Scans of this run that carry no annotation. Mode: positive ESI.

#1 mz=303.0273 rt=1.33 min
strong (over 10%): 190.9885, 218.9834, 233.0104
weak (up to 10%): 190.0048, 200.9729, 218.9588

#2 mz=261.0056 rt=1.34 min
strong (over 10%): 190.9884, 218.9834, 233.0103
weak (up to 10%): 153.0095, 162.9937, 190.0048, 218.9592, 219.0085

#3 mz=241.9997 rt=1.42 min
strong (over 10%): 134.9985, 153.0091, 162.9935, 190.9885, 218.9834
weak (up to 10%): 231.9695

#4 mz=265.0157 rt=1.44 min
strong (over 10%): 162.9941, 172.9786, 190.9891, 200.9734, 218.9842
weak (up to 10%): 134.9990, 144.9835, 153.0097

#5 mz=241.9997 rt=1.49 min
strong (over 10%): 134.9989, 153.0096, 162.9939, 190.9889, 218.9839

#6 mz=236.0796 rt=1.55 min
strong (over 10%): 149.0111, 162.0428, 177.0663

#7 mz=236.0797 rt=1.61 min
strong (over 10%): 149.0110, 162.0428, 177.0663
weak (up to 10%): 236.0802

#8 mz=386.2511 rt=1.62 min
strong (over 10%): 95.0604, 130.0863, 154.1340, 189.1348, 189.1601, 198.1239
weak (up to 10%): 84.0809

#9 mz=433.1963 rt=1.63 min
strong (over 10%): 149.0110, 177.0662, 212.8423, 236.0795
weak (up to 10%): 133.0163, 162.0427, 192.0896

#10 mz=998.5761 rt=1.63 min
strong (over 10%): 122.9241, 190.9120, 206.8858, 274.8735, 290.8478
weak (up to 10%): 129.0498, 201.8996, 206.9082, 208.8840, 235.0560, 251.0305, 258.8988, 292.8465, 358.8362, 426.8231

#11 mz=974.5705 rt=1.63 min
strong (over 10%): 122.9243, 124.9220, 190.1171, 190.9124, 206.8859, 208.8837, 235.0568, 251.0307, 274.8735, 276.8710, 290.8476, 292.8448, 319.0130, 358.8344, 426.8212
weak (up to 10%): 135.8989, 329.8564, 360.8304

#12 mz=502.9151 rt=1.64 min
strong (over 10%): 251.0307
weak (up to 10%): 154.8684, 209.0076, 210.8034

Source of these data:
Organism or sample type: Sorghum bicolor
Instrument: Orbitrap Fusion
Sample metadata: strain: accession PI56; material: root; method: HSS T3 reversed-phase LC, positive ESI, Orbitrap Fusion
Study: Sorghum Root Metabolomics
Repository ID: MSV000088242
